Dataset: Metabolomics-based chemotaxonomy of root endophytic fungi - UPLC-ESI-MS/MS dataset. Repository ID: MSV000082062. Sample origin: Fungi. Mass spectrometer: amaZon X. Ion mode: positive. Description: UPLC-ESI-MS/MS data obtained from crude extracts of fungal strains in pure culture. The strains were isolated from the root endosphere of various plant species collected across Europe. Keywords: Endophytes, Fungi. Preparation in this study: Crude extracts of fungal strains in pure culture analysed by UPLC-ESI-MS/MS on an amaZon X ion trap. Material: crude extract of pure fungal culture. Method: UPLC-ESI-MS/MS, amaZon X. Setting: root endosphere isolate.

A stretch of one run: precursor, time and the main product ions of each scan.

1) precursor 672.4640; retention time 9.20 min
| m/z (Th) | Relative intensity |
| ---: | ---: |
| 319.1479 | 8 |
| 333.2751 | 12 |
| 375.1568 | 9 |
| 417.3974 | 10 |
| 419.3052 | 24 |
| 420.2272 | 12 |
| 421.2613 | 43 |
| 422.2708 | 10 |
| 482.3612 | 30 |
| 500.3528 | 29 |
| 501.3439 | 8 |
| 505.2843 | 100 |
| 506.2708 | 30 |
| 507.2757 | 72 |
| 508.2892 | 11 |
| 525.2672 | 12 |
| 531.1304 | 9 |
| 557.0416 | 8 |
| 557.2653 | 8 |
| 567.2585 | 8 |
| 582.2138 | 14 |
| 583.1208 | 11 |
| 584.2572 | 11 |
| 604.2078 | 12 |
| 619.2065 | 15 |
| 626.2483 | 8 |
| 627.3509 | 13 |
| 635.1237 | 16 |
| 636.0908 | 12 |
| 637.2120 | 24 |
| 641.2314 | 8 |
| 652.2171 | 22 |
| 653.2473 | 55 |
| 654.2964 | 42 |
| 655.2487 | 48 |
| 670.4156 | 7 |

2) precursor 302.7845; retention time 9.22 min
| m/z (Th) | Relative intensity |
| ---: | ---: |
| 169.0273 | 2 |
| 187.0502 | 4 |
| 189.0795 | 2 |
| 208.0525 | 3 |
| 215.1232 | 3 |
| 217.0167 | 17 |
| 222.0241 | 3 |
| 227.0543 | 2 |
| 229.0737 | 3 |
| 231.0486 | 2 |
| 234.0946 | 3 |
| 255.1212 | 4 |
| 257.1238 | 3 |
| 265.1051 | 9 |
| 266.1600 | 2 |
| 283.0811 | 100 |
| 284.1203 | 18 |
| 285.1062 | 5 |

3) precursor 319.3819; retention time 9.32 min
| m/z (Th) | Relative intensity |
| ---: | ---: |
| 187.0739 | 5 |
| 189.0251 | 3 |
| 203.0512 | 4 |
| 205.0122 | 4 |
| 217.0455 | 7 |
| 218.0164 | 2 |
| 231.0363 | 38 |
| 232.1908 | 3 |
| 249.0231 | 10 |
| 249.9803 | 2 |
| 255.1221 | 7 |
| 257.1384 | 8 |
| 265.1002 | 8 |
| 266.1677 | 2 |
| 267.0376 | 19 |
| 268.0353 | 2 |
| 283.0948 | 83 |
| 284.1126 | 13 |
| 300.1043 | 3 |
| 301.0836 | 100 |
| 302.0871 | 14 |

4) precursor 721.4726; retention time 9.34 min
| m/z (Th) | Relative intensity |
| ---: | ---: |
| 251.1071 | 9 |
| 270.9906 | 8 |
| 280.2512 | 8 |
| 297.1268 | 10 |
| 333.2861 | 7 |
| 353.2094 | 8 |
| 377.2683 | 15 |
| 384.0552 | 11 |
| 389.1398 | 50 |
| 390.1140 | 15 |
| 395.2743 | 17 |
| 396.2698 | 10 |
| 402.1194 | 7 |
| 412.1909 | 8 |
| 501.0272 | 9 |
| 601.9243 | 9 |
| 625.3953 | 7 |
| 632.9766 | 7 |
| 634.1840 | 10 |
| 651.6236 | 7 |
| 667.1658 | 8 |
| 671.2337 | 9 |
| 675.1970 | 10 |
| 676.2900 | 9 |
| 677.2903 | 12 |
| 684.1875 | 16 |
| 686.1949 | 10 |
| 687.3867 | 10 |
| 689.1338 | 16 |
| 692.2522 | 10 |
| 701.1770 | 38 |
| 702.1579 | 35 |
| 703.3464 | 100 |
| 704.3263 | 71 |
| 705.2880 | 9 |
| 712.0943 | 7 |

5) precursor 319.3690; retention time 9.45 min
| m/z (Th) | Relative intensity |
| ---: | ---: |
| 137.1028 | 2 |
| 187.0807 | 5 |
| 189.0238 | 3 |
| 201.0577 | 2 |
| 203.1134 | 4 |
| 205.0641 | 8 |
| 215.0560 | 2 |
| 217.0631 | 7 |
| 231.0531 | 33 |
| 232.0351 | 4 |
| 249.0515 | 6 |
| 250.0617 | 2 |
| 255.1472 | 5 |
| 257.1654 | 10 |
| 265.0906 | 7 |
| 267.0479 | 24 |
| 268.0439 | 3 |
| 283.1065 | 81 |
| 284.1138 | 10 |
| 299.0931 | 3 |
| 301.1124 | 100 |
| 302.0739 | 15 |

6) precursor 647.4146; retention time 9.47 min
| m/z (Th) | Relative intensity |
| ---: | ---: |
| 331.1524 | 6 |
| 387.2359 | 6 |
| 462.3259 | 4 |
| 472.2850 | 6 |
| 490.3175 | 4 |
| 500.2475 | 7 |
| 501.3230 | 4 |
| 506.3436 | 5 |
| 534.2938 | 6 |
| 557.3400 | 27 |
| 558.2711 | 11 |
| 558.9963 | 5 |
| 575.3170 | 12 |
| 576.3679 | 5 |
| 583.2772 | 4 |
| 585.2853 | 19 |
| 586.2954 | 7 |
| 601.3312 | 13 |
| 602.3163 | 7 |
| 603.2777 | 88 |
| 604.2992 | 30 |
| 605.3159 | 9 |
| 609.3063 | 5 |
| 610.1774 | 6 |
| 611.2664 | 10 |
| 612.1270 | 5 |
| 613.3779 | 5 |
| 619.2807 | 11 |
| 620.3505 | 5 |
| 627.3773 | 30 |
| 628.2067 | 16 |
| 628.4976 | 4 |
| 629.2225 | 100 |
| 630.2354 | 45 |
| 631.2849 | 14 |
| 645.1782 | 9 |

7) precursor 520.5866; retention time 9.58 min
| m/z (Th) | Relative intensity |
| ---: | ---: |
| 184.0257 | 100 |
| 185.0504 | 4 |
| 502.2743 | 80 |
| 503.2857 | 21 |

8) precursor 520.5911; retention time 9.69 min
| m/z (Th) | Relative intensity |
| ---: | ---: |
| 184.0407 | 100 |
| 185.0578 | 5 |
| 502.2829 | 82 |
| 503.3337 | 21 |
| 504.2653 | 5 |

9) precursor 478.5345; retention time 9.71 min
| m/z (Th) | Relative intensity |
| ---: | ---: |
| 263.2080 | 2 |
| 337.2685 | 91 |
| 338.2539 | 25 |
| 367.1824 | 3 |
| 459.2328 | 3 |
| 460.2256 | 100 |
| 461.1742 | 22 |
| 462.2707 | 3 |

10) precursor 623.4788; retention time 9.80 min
| m/z (Th) | Relative intensity |
| ---: | ---: |
| 192.9868 | 6 |
| 229.1752 | 2 |
| 262.9336 | 6 |
| 299.1501 | 14 |
| 312.9932 | 5 |
| 347.0894 | 3 |
| 349.1119 | 90 |
| 356.2442 | 2 |
| 369.1923 | 5 |
| 389.1187 | 34 |
| 390.1414 | 7 |
| 412.1666 | 4 |
| 419.1855 | 50 |
| 423.2202 | 8 |
| 456.4007 | 6 |
| 458.4323 | 3 |
| 461.1683 | 2 |
| 468.0790 | 3 |
| 469.1555 | 38 |
| 477.2693 | 3 |
| 479.3214 | 2 |
| 495.2183 | 3 |
| 551.2217 | 4 |
| 561.2422 | 3 |
| 569.1890 | 9 |
| 571.2131 | 4 |
| 576.1973 | 3 |
| 579.2549 | 3 |
| 587.1385 | 4 |
| 588.1323 | 3 |
| 603.2298 | 7 |
| 604.1912 | 10 |
| 605.2474 | 15 |
| 606.2408 | 5 |
| 607.2581 | 4 |
| 621.3583 | 100 |

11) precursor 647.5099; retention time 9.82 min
| m/z (Th) | Relative intensity |
| ---: | ---: |
| 295.1368 | 3 |
| 331.1883 | 3 |
| 385.3194 | 3 |
| 415.1990 | 3 |
| 421.0818 | 4 |
| 500.2884 | 5 |
| 501.3324 | 3 |
| 517.0244 | 2 |
| 535.2180 | 3 |
| 536.2517 | 3 |
| 555.4009 | 5 |
| 557.2765 | 13 |
| 558.2934 | 4 |
| 575.1978 | 2 |
| 583.3264 | 4 |
| 585.2721 | 9 |
| 601.2903 | 6 |
| 602.4066 | 4 |
| 603.3054 | 100 |
| 604.3058 | 20 |
| 605.2782 | 5 |
| 611.2050 | 9 |
| 612.3698 | 2 |
| 613.1833 | 3 |
| 620.3381 | 4 |
| 628.0483 | 3 |
| 628.4301 | 6 |
| 629.2838 | 36 |
| 630.2767 | 15 |
| 631.2161 | 10 |

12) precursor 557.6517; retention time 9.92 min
| m/z (Th) | Relative intensity |
| ---: | ---: |
| 189.1729 | 3 |
| 199.1633 | 4 |
| 201.2290 | 3 |
| 251.1597 | 3 |
| 273.2184 | 4 |
| 279.2245 | 4 |
| 281.2126 | 4 |
| 293.2637 | 3 |
| 331.2198 | 4 |
| 351.1548 | 4 |
| 367.3246 | 5 |
| 369.2802 | 4 |
| 373.2431 | 6 |
| 379.2688 | 4 |
| 383.3335 | 4 |
| 387.3418 | 3 |
| 396.3828 | 5 |
| 397.3101 | 3 |
| 401.2360 | 4 |
| 411.2969 | 5 |
| 415.4300 | 6 |
| 419.3217 | 3 |
| 423.3675 | 7 |
| 433.3317 | 4 |
| 437.3562 | 6 |
| 451.3475 | 5 |
| 468.1551 | 3 |
| 473.3446 | 4 |
| 487.4456 | 4 |
| 503.3872 | 16 |
| 521.4410 | 100 |
| 522.4192 | 34 |
| 523.4672 | 4 |
| 539.3811 | 85 |
| 540.4118 | 34 |
| 541.3889 | 3 |

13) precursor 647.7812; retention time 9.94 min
| m/z (Th) | Relative intensity |
| ---: | ---: |
| 330.1069 | 2 |
| 333.0941 | 9 |
| 335.1221 | 23 |
| 368.1205 | 2 |
| 423.2351 | 2 |
| 500.3121 | 4 |
| 516.3972 | 2 |
| 557.3275 | 9 |
| 558.2360 | 4 |
| 575.2814 | 7 |
| 585.3094 | 5 |
| 586.3702 | 2 |
| 587.1743 | 2 |
| 593.3031 | 2 |
| 595.2208 | 3 |
| 601.3541 | 8 |
| 602.3289 | 3 |
| 603.2407 | 41 |
| 604.2621 | 22 |
| 605.3388 | 5 |
| 610.3088 | 13 |
| 611.2551 | 100 |
| 612.1985 | 46 |
| 612.9415 | 2 |
| 613.1888 | 5 |
| 619.2938 | 7 |
| 620.2950 | 3 |
| 628.0258 | 3 |
| 629.2960 | 37 |
| 630.2298 | 14 |
| 631.3534 | 10 |

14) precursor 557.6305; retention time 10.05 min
| m/z (Th) | Relative intensity |
| ---: | ---: |
| 154.0584 | 19 |
| 171.0497 | 39 |
| 229.0288 | 26 |
| 249.1801 | 25 |
| 289.0539 | 29 |
| 311.0554 | 32 |
| 327.2149 | 43 |
| 328.0812 | 23 |
| 353.1710 | 99 |
| 357.1349 | 24 |
| 361.2185 | 20 |
| 371.0405 | 18 |
| 383.1321 | 26 |
| 389.0681 | 17 |
| 395.2430 | 21 |
| 410.1474 | 21 |
| 441.0849 | 30 |
| 455.1072 | 17 |
| 460.2876 | 21 |
| 467.1449 | 32 |
| 468.1486 | 100 |
| 469.2028 | 17 |
| 471.2703 | 24 |
| 482.1418 | 48 |
| 483.1512 | 32 |
| 485.0828 | 35 |
| 498.1949 | 32 |
| 499.0945 | 48 |
| 500.1128 | 30 |
| 501.1735 | 17 |
| 526.3241 | 17 |
| 538.3099 | 60 |
| 539.0719 | 42 |
| 539.3100 | 51 |
| 540.3379 | 62 |
| 541.1955 | 63 |

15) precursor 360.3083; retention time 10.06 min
| m/z (Th) | Relative intensity |
| ---: | ---: |
| 126.0289 | 3 |
| 144.0818 | 9 |
| 156.0121 | 4 |
| 159.0300 | 3 |
| 163.1461 | 4 |
| 168.0453 | 2 |
| 170.1196 | 6 |
| 173.0211 | 3 |
| 175.1865 | 9 |
| 186.0350 | 7 |
| 187.1866 | 3 |
| 188.0267 | 4 |
| 189.1311 | 5 |
| 191.2395 | 5 |
| 217.1511 | 5 |
| 288.1131 | 2 |
| 314.1912 | 5 |
| 324.1308 | 5 |
| 330.1228 | 6 |
| 331.1993 | 3 |
| 332.1990 | 25 |
| 333.2233 | 4 |
| 340.1288 | 12 |
| 341.0940 | 7 |
| 342.1551 | 100 |
| 343.1855 | 26 |

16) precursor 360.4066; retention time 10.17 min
| m/z (Th) | Relative intensity |
| ---: | ---: |
| 144.0564 | 3 |
| 161.1234 | 19 |
| 163.1454 | 7 |
| 170.0664 | 8 |
| 175.1409 | 3 |
| 184.0661 | 5 |
| 189.1673 | 2 |
| 191.1640 | 4 |
| 200.0872 | 10 |
| 217.0973 | 2 |
| 330.1983 | 3 |
| 332.1758 | 30 |
| 333.1989 | 6 |
| 340.2034 | 4 |
| 341.1932 | 2 |
| 342.1656 | 100 |
| 343.1479 | 28 |

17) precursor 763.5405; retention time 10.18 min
| m/z (Th) | Relative intensity |
| ---: | ---: |
| 369.0742 | 8 |
| 423.1726 | 11 |
| 424.1475 | 3 |
| 425.2318 | 2 |
| 441.1897 | 12 |
| 465.1253 | 4 |
| 477.2472 | 5 |
| 491.1479 | 4 |
| 495.2744 | 7 |
| 519.1821 | 5 |
| 545.1980 | 9 |
| 546.1938 | 2 |
| 563.1893 | 8 |
| 564.2238 | 3 |
| 581.5991 | 2 |
| 617.2207 | 6 |
| 665.3168 | 5 |
| 666.2072 | 4 |
| 691.2191 | 28 |
| 692.2459 | 13 |
| 709.2064 | 5 |
| 719.2874 | 100 |
| 720.2538 | 33 |
| 721.3381 | 6 |
| 731.2748 | 3 |
| 732.2980 | 2 |
| 733.3530 | 4 |
| 744.2300 | 4 |
| 745.2637 | 3 |

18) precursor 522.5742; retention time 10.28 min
| m/z (Th) | Relative intensity |
| ---: | ---: |
| 184.0371 | 100 |
| 185.0598 | 2 |
| 504.3001 | 82 |
| 505.3416 | 22 |
| 506.2946 | 4 |

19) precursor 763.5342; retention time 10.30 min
| m/z (Th) | Relative intensity |
| ---: | ---: |
| 369.2958 | 9 |
| 402.1442 | 11 |
| 404.1270 | 27 |
| 414.0547 | 10 |
| 416.1028 | 27 |
| 429.2137 | 10 |
| 435.2664 | 9 |
| 441.2213 | 11 |
| 588.5360 | 9 |
| 623.1960 | 9 |
| 654.2900 | 12 |
| 687.2901 | 16 |
| 691.1874 | 19 |
| 693.2589 | 9 |
| 701.2258 | 33 |
| 702.2622 | 9 |
| 713.1762 | 10 |
| 717.2701 | 21 |
| 718.2881 | 9 |
| 719.3341 | 75 |
| 720.1421 | 10 |
| 720.3597 | 20 |
| 726.2834 | 11 |
| 727.2768 | 19 |
| 728.1728 | 12 |
| 731.2906 | 100 |
| 732.3607 | 58 |
| 733.2225 | 33 |
| 734.2729 | 21 |
| 743.1901 | 33 |
| 744.2152 | 16 |
| 744.4427 | 11 |
| 745.1752 | 32 |
| 745.3342 | 9 |
| 746.3043 | 22 |
| 761.4741 | 12 |

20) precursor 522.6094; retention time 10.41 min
| m/z (Th) | Relative intensity |
| ---: | ---: |
| 184.0282 | 53 |
| 185.0408 | 3 |
| 375.1742 | 3 |
| 391.2505 | 6 |
| 423.2125 | 3 |
| 489.2846 | 4 |
| 492.2257 | 3 |
| 494.2701 | 3 |
| 503.2610 | 12 |
| 504.3276 | 100 |
| 505.3023 | 28 |
| 506.2180 | 4 |

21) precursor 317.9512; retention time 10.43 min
| m/z (Th) | Relative intensity |
| ---: | ---: |
| 130.9343 | 4 |
| 151.0820 | 2 |
| 156.0220 | 2 |
| 186.9651 | 5 |
| 189.0847 | 5 |
| 191.0468 | 3 |
| 198.9662 | 4 |
| 199.1116 | 2 |
| 203.0470 | 4 |
| 205.0211 | 3 |
| 206.0231 | 2 |
| 214.9538 | 4 |
| 217.0173 | 21 |
| 227.1467 | 2 |
| 231.0392 | 37 |
| 233.0660 | 3 |
| 241.0992 | 5 |
| 249.0230 | 11 |
| 255.0292 | 5 |
| 257.2024 | 7 |
| 259.0543 | 4 |
| 263.0540 | 5 |
| 265.1598 | 7 |
| 267.0019 | 20 |
| 281.1946 | 2 |
| 283.0656 | 100 |
| 298.2992 | 5 |
| 299.0380 | 24 |
| 299.9684 | 2 |
| 300.1713 | 3 |
| 301.0902 | 73 |
| 316.3184 | 4 |

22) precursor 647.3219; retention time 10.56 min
| m/z (Th) | Relative intensity |
| ---: | ---: |
| 323.2472 | 14 |
| 367.2641 | 13 |
| 437.2889 | 11 |
| 441.2699 | 6 |
| 472.3085 | 4 |
| 500.2943 | 12 |
| 506.3648 | 5 |
| 534.3130 | 5 |
| 536.2373 | 4 |
| 547.3331 | 5 |
| 548.3812 | 5 |
| 557.3025 | 23 |
| 558.2806 | 9 |
| 575.3110 | 13 |
| 576.3601 | 6 |
| 578.2153 | 5 |
| 583.2850 | 7 |
| 585.2886 | 18 |
| 586.3239 | 6 |
| 587.1606 | 4 |
| 601.3181 | 15 |
| 602.3820 | 5 |
| 603.2908 | 100 |
| 604.3069 | 47 |
| 605.3488 | 11 |
| 611.3191 | 16 |
| 612.3075 | 5 |
| 619.3083 | 14 |
| 620.2545 | 6 |
| 627.2798 | 11 |
| 628.2706 | 7 |
| 629.2964 | 74 |
| 630.2608 | 32 |
| 631.2656 | 13 |
| 643.2640 | 14 |
| 645.2558 | 7 |

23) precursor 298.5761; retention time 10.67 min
| m/z (Th) | Relative intensity |
| ---: | ---: |
| 243.0213 | 17 |
| 279.1669 | 100 |

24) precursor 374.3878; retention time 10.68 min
| m/z (Th) | Relative intensity |
| ---: | ---: |
| 143.9420 | 4 |
| 147.1317 | 4 |
| 170.0983 | 11 |
| 173.1165 | 2 |
| 175.1243 | 21 |
| 177.1447 | 6 |
| 182.1164 | 2 |
| 184.0599 | 3 |
| 187.0901 | 3 |
| 189.1460 | 2 |
| 200.0222 | 7 |
| 203.1150 | 3 |
| 205.1746 | 9 |
| 206.0497 | 2 |
| 213.1205 | 5 |
| 231.1925 | 6 |
| 262.0789 | 3 |
| 302.1282 | 3 |
| 338.0990 | 2 |
| 344.2433 | 3 |
| 346.2238 | 40 |
| 347.2429 | 5 |
| 356.1802 | 100 |
| 357.1699 | 25 |

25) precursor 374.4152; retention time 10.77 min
| m/z (Th) | Relative intensity |
| ---: | ---: |
| 144.0483 | 4 |
| 170.0804 | 9 |
| 175.1974 | 17 |
| 177.1489 | 6 |
| 184.1091 | 4 |
| 188.0233 | 2 |
| 200.0718 | 5 |
| 205.1355 | 4 |
| 231.1794 | 2 |
| 290.1099 | 3 |
| 346.2086 | 32 |
| 347.1980 | 8 |
| 356.1916 | 100 |
| 357.1903 | 27 |

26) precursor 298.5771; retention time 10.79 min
| m/z (Th) | Relative intensity |
| ---: | ---: |
| 123.0100 | 26 |
| 186.1776 | 12 |
| 235.0530 | 36 |
| 241.2719 | 34 |
| 263.1235 | 67 |
| 268.3031 | 47 |
| 280.3342 | 100 |

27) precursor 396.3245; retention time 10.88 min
| m/z (Th) | Relative intensity |
| ---: | ---: |
| 165.9946 | 2 |
| 210.0039 | 100 |
| 211.0141 | 5 |
| 222.0499 | 2 |
| 228.2716 | 2 |
| 316.2729 | 2 |
| 366.1736 | 50 |
| 367.1892 | 12 |
| 378.1741 | 7 |
| 379.1902 | 6 |

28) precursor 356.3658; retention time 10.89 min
| m/z (Th) | Relative intensity |
| ---: | ---: |
| 126.0434 | 8 |
| 142.0283 | 10 |
| 143.0677 | 10 |
| 144.0568 | 19 |
| 156.0863 | 9 |
| 170.0654 | 13 |
| 171.0689 | 7 |
| 173.1414 | 7 |
| 184.1144 | 12 |
| 187.1374 | 12 |
| 211.1894 | 7 |
| 212.2028 | 9 |
| 213.1512 | 31 |
| 214.1729 | 15 |
| 227.1323 | 13 |
| 237.1563 | 8 |
| 238.1066 | 8 |
| 239.1537 | 10 |
| 253.2356 | 8 |
| 255.1247 | 10 |
| 260.0604 | 9 |
| 262.1115 | 12 |
| 263.1629 | 10 |
| 264.1024 | 10 |
| 269.0908 | 8 |
| 281.1162 | 13 |
| 288.0885 | 14 |
| 300.1723 | 22 |
| 302.1451 | 100 |
| 303.0986 | 25 |
| 314.1037 | 44 |
| 315.1841 | 16 |
| 326.1773 | 23 |
| 327.1346 | 15 |
| 338.2485 | 13 |
| 339.2402 | 11 |

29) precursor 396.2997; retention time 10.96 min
| m/z (Th) | Relative intensity |
| ---: | ---: |
| 192.0817 | 3 |
| 209.9762 | 100 |
| 211.0199 | 8 |
| 234.0595 | 2 |
| 347.9844 | 4 |
| 366.1536 | 48 |
| 367.1589 | 14 |
| 368.1207 | 5 |
| 378.1396 | 24 |
| 379.1317 | 5 |

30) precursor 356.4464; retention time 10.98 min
| m/z (Th) | Relative intensity |
| ---: | ---: |
| 142.0287 | 20 |
| 143.1218 | 8 |
| 144.0399 | 15 |
| 144.9806 | 7 |
| 156.0674 | 20 |
| 156.9933 | 11 |
| 170.0827 | 15 |
| 173.0949 | 18 |
| 184.0432 | 20 |
| 187.0506 | 13 |
| 188.0707 | 9 |
| 198.1451 | 10 |
| 211.1275 | 10 |
| 213.1038 | 37 |
| 227.1437 | 8 |
| 240.0705 | 8 |
| 246.1056 | 11 |
| 248.0282 | 10 |
| 253.1327 | 9 |
| 255.0914 | 9 |
| 260.1183 | 16 |
| 262.1008 | 15 |
| 280.1925 | 7 |
| 281.2561 | 9 |
| 287.0833 | 8 |
| 288.0659 | 11 |
| 300.1151 | 28 |
| 301.0977 | 13 |
| 302.1232 | 100 |
| 303.1378 | 25 |
| 314.1599 | 95 |
| 315.1153 | 18 |
| 326.1902 | 26 |
| 327.2067 | 17 |
| 338.1518 | 21 |
| 339.1621 | 9 |
